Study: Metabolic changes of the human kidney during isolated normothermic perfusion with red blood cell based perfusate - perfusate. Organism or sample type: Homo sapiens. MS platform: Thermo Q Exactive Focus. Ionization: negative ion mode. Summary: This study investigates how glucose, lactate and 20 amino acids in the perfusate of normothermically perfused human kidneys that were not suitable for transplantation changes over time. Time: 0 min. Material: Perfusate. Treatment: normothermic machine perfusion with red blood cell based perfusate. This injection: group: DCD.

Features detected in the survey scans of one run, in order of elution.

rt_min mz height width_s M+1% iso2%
12.36 315.041 1.8e5 3 - -
12.36 163.024 1.5e5 3 - -
12.36 330.882 1.4e5 4 - -
12.36 530.817 1.4e5 3 - -
12.36 157.050 1.3e5 9 - -
12.36 466.058 9.6e4 8 - -
12.36 189.077 8.5e4 6 - -
12.36 158.046 7.8e4 7 - -
12.36 247.990 7.6e4 2 - -
12.36 220.887 6.9e4 5 - -
12.36 360.932 6.0e4 2 - -
12.36 668.741 5.9e4 5 - -
12.36 334.850 5.0e4 6 - -
12.36 521.980 4.5e4 6 - -
12.36 151.040 3.3e4 7 - -
12.36 145.051 3.2e4 2 - -
12.36 133.014 2.6e5 4 - -
12.36 318.876 1.3e5 8 - -
12.36 608.804 1.2e5 5 - -
12.36 117.019 1.1e5 37 - -
12.36 236.918 7.7e4 6 - -
12.36 241.012 7.4e4 2 - -
12.36 434.839 6.3e4 3 - -
12.36 205.071 6.0e4 3 - -
12.36 272.063 5.6e4 8 - -
12.36 234.379 5.5e4 3 - -
12.36 281.248 5.3e4 18 - -
12.36 318.921 4.8e4 2 - -
12.36 202.916 4.7e4 2 - -
12.36 311.169 3.7e4 6 - -
12.37 195.051 2.4e5 5 - -
12.37 570.848 2.4e5 9 - -
12.37 162.041 2.0e5 2 - -
12.37 630.785 1.2e5 6 - -
12.37 280.900 1.1e5 6 - -
12.37 180.952 8.2e4 6 - -
12.37 232.915 7.8e4 7 - -
12.37 344.319 7.3e4 4 - -
12.37 132.030 7.0e4 2 - -
12.37 115.004 6.8e4 6 - -
12.37 76.978 6.5e4 4 - -
12.37 254.371 5.0e4 15 - -
12.37 141.092 3.5e4 5 - -
12.37 378.898 1.5e5 7 - -
12.37 336.971 1.4e5 6 - -
12.37 240.973 1.4e5 7 - -
12.37 239.997 1.1e5 7 - -
12.37 414.874 1.1e5 5 - -
12.37 229.119 9.4e4 4 - -
12.37 380.877 5.4e4 7 - -
12.37 134.865 5.2e4 15 - -
12.37 274.960 4.9e4 8 - -
12.37 486.021 4.8e4 4 - -
12.37 318.895 4.7e4 7 - -
12.37 122.033 4.5e4 2 - -
12.37 526.079 4.4e4 7 - -
12.37 605.956 4.0e4 5 - -
12.37 214.940 3.5e4 6 - -
12.37 146.025 3.1e4 3 - -
12.38 220.944 2.7e5 8 - -
12.38 204.913 1.2e5 6 - -
12.38 179.056 4.8e4 5 - -
12.38 117.056 4.6e4 4 - -
12.38 149.109 3.3e4 4 - -
12.38 274.887 2.3e5 6 - -
12.38 260.998 7.0e4 6 - -
12.38 98.967 5.9e4 12 - -
12.38 178.934 4.7e4 2 - -
12.39 474.896 8.8e4 7 - -
12.39 175.006 7.5e4 5 - -
12.39 162.939 7.1e4 2 - -
12.39 134.973 6.9e4 12 - -
12.39 79.957 4.1e4 5 - -
12.39 338.950 3.6e4 2 - -
12.39 315.254 4.2e4 6 - -
12.40 175.020 2.9e5 3 - -
12.40 592.830 2.0e5 14 - -
12.40 302.947 1.8e5 7 - -
12.40 240.992 1.3e5 9 - -
12.40 422.862 6.4e4 6 - -
12.40 162.978 6.3e4 3 - -
12.40 135.045 5.4e4 4 - -
12.40 459.925 4.3e4 6 - -
12.40 396.888 9.8e4 14 - -
12.40 424.853 8.8e4 6 - -
12.40 454.822 7.5e4 8 - -
12.40 418.974 5.6e4 5 - -
12.40 205.160 5.4e4 18 - -
12.40 361.992 4.6e4 4 - -
12.41 506.006 1.5e5 16 - -
12.41 466.014 1.3e5 9 - -
12.41 356.890 1.2e5 5 - -
12.41 652.767 1.1e5 6 - -
12.41 280.984 6.8e4 8 - -
12.41 496.877 6.2e4 6 - -
12.41 119.001 5.1e4 11 - -
12.42 286.916 9.3e4 7 - -
12.42 186.077 8.7e4 14 - -
12.42 435.845 7.3e4 6 - -
12.42 116.035 5.6e4 7 - -
12.42 354.892 5.0e4 5 - -
12.42 131.035 4.4e4 3 - -
12.42 83.033 3.4e4 3 - -
12.42 142.245 5.7e4 3 - -
12.42 548.061 4.4e4 5 - -
12.42 162.893 4.1e4 2 - -
12.43 562.906 1.5e5 9 - -
12.43 540.924 1.4e5 11 - -
12.43 536.825 1.1e5 6 - -
12.43 395.888 1.0e5 12 - -
12.43 400.880 9.0e4 8 - -
12.43 618.826 8.9e4 2 - -
12.43 368.920 6.8e4 3 - -
12.43 219.175 5.6e4 19 - -
12.43 254.897 5.1e4 4 - -
12.43 314.890 4.7e4 6 - -
12.43 504.865 4.3e4 4 - -
12.43 336.890 4.0e4 3 - -
12.43 322.995 1.2e5 5 - -
12.43 356.918 9.7e4 13 - -
12.43 378.916 7.7e4 10 - -
12.43 118.969 4.9e4 2 - -
12.43 396.911 4.3e4 3 - -
12.43 113.993 3.8e4 7 - -
12.44 596.845 1.1e5 9 - -
12.44 78.956 9.9e4 3 - -
12.44 340.858 7.0e4 8 - -
12.44 134.973 4.9e4 3 - -
12.44 420.882 9.6e4 9 - -
12.44 76.979 8.1e4 6 - -
12.44 140.138 4.6e4 6 - -
12.45 480.904 2.4e5 9 - -
12.45 140.981 1.7e5 8 - -
12.45 404.003 8.3e4 4 - -
12.45 452.080 6.3e4 7 - -
12.45 452.064 4.8e4 4 - -
12.45 706.836 4.6e4 2 - -
12.45 74.033 4.4e4 8 - -
12.45 279.067 4.0e4 4 - -
12.45 442.992 1.9e5 8 - -
12.45 82.003 1.8e5 2 - -
12.45 228.004 6.7e4 4 - -
12.45 175.006 5.9e4 2 - -
12.46 279.990 6.8e4 7 - -
12.46 245.015 5.0e4 8 - -
12.46 178.972 2.9e5 27 - -
12.46 306.902 1.7e5 18 - -
12.46 512.854 1.4e5 13 - -
12.46 718.794 7.7e4 3 - -
12.46 278.815 4.1e4 4 - -
12.47 636.793 2.6e5 20 - -
12.47 426.961 1.8e5 12 - -
12.47 384.950 1.0e5 7 - -
12.47 250.145 6.6e4 7 - -
12.47 478.841 6.5e4 5 - -
12.47 681.967 5.8e4 7 - -
12.47 192.911 4.8e4 4 - -
12.47 141.052 1.4e5 6 - -
12.47 440.898 9.3e4 5 - -
12.47 224.096 6.0e4 3 - -
12.47 591.023 5.6e4 2 - -
12.47 412.992 5.0e4 3 - -
12.48 508.964 1.1e5 11 - -
12.48 137.036 6.2e4 8 - -
12.48 223.109 5.9e4 5 - -
12.48 460.903 5.8e4 3 - -
12.48 329.030 4.6e4 4 - -
12.48 364.903 4.0e4 2 - -
12.49 658.775 6.7e4 8 - -
12.49 85.029 3.8e4 3 - -
12.49 116.035 3.8e4 2 - -
12.49 438.848 2.9e5 24 - -
12.49 124.001 1.5e5 24 - -
12.49 644.908 9.3e4 9 - -
12.49 222.930 7.2e4 6 - -
12.49 188.059 6.8e4 9 - -
12.49 337.236 5.5e4 8 - -
12.49 500.874 5.4e4 3 - -
12.49 511.107 5.0e4 2 - -
12.49 278.817 5.0e4 5 - -
12.50 417.870 1.0e5 8 - -
12.50 347.020 8.9e4 15 - -
12.50 462.880 8.7e4 12 - -
12.50 567.006 7.6e4 7 - -
12.50 199.170 7.5e4 8 - -
12.50 542.832 7.4e4 20 - -
12.50 584.888 5.5e4 4 - -
12.50 125.993 4.8e4 4 - -
12.51 614.812 2.0e5 14 - -
12.51 302.927 1.0e5 19 - -
12.51 590.967 9.3e4 7 - -
12.51 138.020 7.7e4 26 - -
12.51 241.217 5.1e4 2 - -
12.51 139.805 8.8e4 13 - -
12.51 650.916 8.6e4 10 - -
12.51 76.979 8.3e4 6 - -
12.51 444.901 6.0e4 5 - -
12.52 154.062 2.1e5 25 - -
12.52 383.930 1.4e5 19 - -
12.52 151.051 1.2e5 24 - -
12.52 135.045 5.6e4 5 - -
12.52 618.827 5.3e4 2 - -
12.52 362.924 2.5e5 23 - -
12.52 470.033 2.2e5 14 - -
12.52 684.856 1.8e5 9 - -
12.52 346.928 1.7e5 18 - -
12.52 260.976 1.5e5 18 - -
12.52 451.889 1.5e5 7 - -
12.52 533.090 8.6e4 9 - -
12.52 389.005 8.6e4 13 - -
12.52 510.025 4.6e4 3 - -
12.53 144.024 1.7e5 23 - -
12.53 181.072 1.2e5 17 - -
12.53 412.966 1.1e5 8 - -
12.53 163.087 1.0e5 32 - -
12.53 196.865 1.0e5 3 - -
12.53 287.078 8.9e4 4 - -
12.53 224.165 8.4e4 7 - -
12.53 287.977 8.4e4 18 - -
12.53 466.934 7.9e4 5 - -
12.53 254.371 4.7e4 3 - -
12.53 308.031 4.3e4 3 - -
12.53 510.106 2.5e5 20 - -
12.53 96.976 1.8e5 10 - -
12.53 118.927 1.4e5 7 - -
12.53 171.027 1.2e5 14 - -
12.53 710.936 1.1e5 10 - -
12.53 494.969 8.8e4 14 - -
12.53 222.930 8.7e4 3 - -
12.53 455.014 7.2e4 12 - -
12.53 658.973 7.0e4 10 - -
12.53 254.897 4.8e4 5 - -
12.53 526.956 4.6e4 4 - -
12.54 143.991 2.6e5 17 - -
12.54 568.915 2.0e5 13 - -
12.54 662.874 1.7e5 14 - -
12.54 516.951 1.6e5 15 - -
12.54 116.972 1.6e5 17 - -
12.54 485.003 1.5e5 10 - -
12.54 282.957 1.2e5 12 - -
12.54 633.034 1.1e5 10 - -
12.54 396.971 9.5e4 11 - -
12.54 169.011 8.8e4 7 - -
12.54 591.024 8.3e4 10 - -
12.54 368.910 8.1e4 13 - -
12.54 670.011 7.8e4 19 - -
12.54 738.996 7.0e4 3 - -
12.54 428.870 6.9e4 2 - -
12.54 576.972 6.0e4 5 - -
12.54 404.003 6.0e4 5 - -
12.54 477.971 5.7e4 4 - -
12.54 629.937 5.3e4 5 - -
12.54 250.144 5.2e4 2 - -
12.54 392.937 5.0e4 4 - -
12.54 373.010 2.0e5 11 - -
12.54 553.011 1.5e5 5 - -
12.54 492.890 1.2e5 8 - -
12.54 444.952 9.6e4 10 - -
12.54 96.977 8.9e4 12 - -
12.54 364.961 6.2e4 7 - -
12.54 74.033 4.1e4 3 - -
12.54 113.024 3.3e4 2 - -
12.55 532.983 1.8e5 13 - -
12.55 160.935 1.3e5 16 - -
12.55 171.986 1.2e5 8 - -
12.55 159.077 1.1e5 32 - -
12.55 393.918 6.9e4 5 - -
12.55 279.066 5.2e4 5 - -
12.55 526.904 4.9e4 3 - -
12.55 248.997 2.3e5 16 - -
12.55 195.906 2.3e5 17 - -
12.55 329.987 2.3e5 17 - -
12.55 114.934 1.9e5 13 - -
12.55 465.933 1.5e5 14 - -
12.55 389.030 1.2e5 13 - -
12.55 503.881 1.1e5 4 - -
12.55 157.005 9.4e4 2 - -
12.55 630.913 8.7e4 10 - -
12.55 624.835 8.2e4 12 - -
12.55 544.883 7.2e4 3 - -
12.55 118.969 5.6e4 12 - -
12.55 485.026 5.6e4 8 - -
12.55 129.019 5.1e4 3 - -
12.56 602.854 2.8e5 15 - -
12.56 166.993 2.6e5 25 - -
12.56 154.947 2.2e5 12 - -
12.56 242.944 2.1e5 22 - -
12.56 427.857 1.1e5 3 - -
12.56 197.012 1.1e5 15 - -
12.56 157.087 1.1e5 36 - -
12.56 162.978 9.2e4 13 - -
12.56 434.919 8.7e4 5 - -
12.56 436.969 8.4e4 4 - -
12.56 113.993 5.1e4 4 - -
12.56 450.914 4.9e4 4 - -
12.57 149.072 1.3e5 10 - -
12.57 147.066 1.2e5 33 - -
12.57 522.830 9.9e4 11 - -
12.57 548.911 9.7e4 12 - -
12.57 362.898 9.5e4 9 - -
12.57 525.954 8.1e4 8 - -
12.57 466.909 7.8e4 11 - -
12.57 340.989 7.4e4 14 - -
12.57 280.968 6.0e4 9 - -
12.57 452.064 4.2e4 1 - -
12.57 443.951 2.6e5 16 - -
12.57 606.953 1.7e5 13 - -
12.57 407.948 9.6e4 11 - -
12.57 298.905 7.7e4 13 - -
12.57 680.955 7.6e4 4 - -
12.57 141.904 7.2e4 4 - -
12.57 614.985 7.1e4 11 - -
12.57 452.080 5.9e4 5 - -
12.57 94.990 5.1e4 2 - -
12.58 411.991 1.8e5 13 - -
12.58 488.891 1.7e5 14 - -
12.58 95.980 1.6e5 12 - -
12.58 173.957 1.6e5 8 - -
12.58 471.009 1.1e5 8 - -
12.58 145.970 1.1e5 14 - -
12.58 237.036 8.1e4 16 - -
12.58 418.870 7.8e4 24 - -
12.58 369.980 7.5e4 16 - -
12.58 418.892 6.5e4 2 - -
12.58 444.031 6.0e4 4 - -
12.58 511.108 5.8e4 17 - -
12.58 792.937 5.4e4 2 - -
12.58 253.217 5.0e4 3 - -
12.58 434.949 2.4e5 17 - -
12.58 265.017 1.3e5 12 - -
12.58 423.928 1.0e5 8 - -
12.58 472.067 8.0e4 12 - -
12.58 131.071 7.1e4 7 - -
12.58 188.059 6.3e4 4 - -
12.58 131.072 5.8e4 3 - -
12.58 594.855 4.9e4 2 - -
12.59 100.010 2.5e5 31 - -
12.59 84.009 1.2e5 13 - -
12.59 123.026 1.1e5 17 - -
12.59 196.864 9.9e4 19 - -
12.59 314.968 9.8e4 11 - -
12.59 349.099 8.8e4 12 - -
12.59 448.949 8.4e4 10 - -
12.59 706.836 7.3e4 6 - -
12.59 119.000 5.7e4 9 - -
12.59 111.020 5.6e4 5 - -
12.59 534.066 5.3e4 11 - -
12.59 337.236 4.3e4 4 - -
12.59 272.063 4.2e4 3 - -
12.59 115.007 2.5e5 9 - -
12.59 142.245 9.3e4 10 - -
12.59 137.036 8.9e4 9 - -
12.59 440.898 8.3e4 2 - -
12.59 468.859 8.0e4 3 - -
12.59 592.109 4.5e4 4 - -
12.59 274.887 4.0e4 4 - -
12.60 232.979 2.4e5 11 - -
12.60 244.962 9.7e4 3 - -
12.60 76.970 9.4e4 11 - -
12.60 80.012 2.3e5 28 - -
12.60 598.954 9.7e4 13 - -
12.60 88.040 6.5e4 38 - -
12.61 139.804 1.0e5 9 - -
12.61 142.246 8.9e4 3 - -
12.61 428.932 8.7e4 10 - -
12.61 460.929 8.4e4 5 - -
12.61 658.774 5.9e4 6 - -
12.61 474.941 4.5e4 10 - -
12.61 332.909 4.1e4 2 - -
12.61 428.022 1.6e5 11 - -
12.61 127.996 9.4e4 22 - -
12.61 652.896 9.1e4 13 - -
12.61 766.856 8.6e4 14 - -
12.61 412.992 8.0e4 11 - -
12.62 82.003 1.8e5 9 - -
12.62 718.795 7.5e4 10 - -
12.62 575.996 6.8e4 7 - -
12.62 167.057 5.7e4 2 - -
12.62 97.026 5.3e4 18 - -
12.62 414.087 4.4e4 5 - -
12.62 183.013 1.9e5 23 - -
12.62 178.928 1.2e5 28 - -
12.62 281.249 5.6e4 6 - -
12.62 250.145 5.2e4 74 - -
12.62 111.000 4.8e4 3 - -
12.63 570.893 1.2e5 13 - -
12.63 129.092 7.8e4 9 - -
12.63 307.002 4.4e4 3 - -
12.63 384.906 2.5e5 22 - -
12.63 143.999 1.1e5 13 - -
12.63 159.939 1.0e5 23 - -
12.63 142.245 7.3e4 6 - -
12.64 656.996 1.5e5 2 - -
12.64 331.000 1.3e5 17 - -
12.64 84.991 1.1e5 33 - -
12.64 197.012 9.4e4 13 - -
12.64 460.830 9.4e4 3 - -
12.64 440.898 8.7e4 2 - -
12.64 223.108 8.0e4 10 - -
12.64 392.937 7.4e4 10 - -
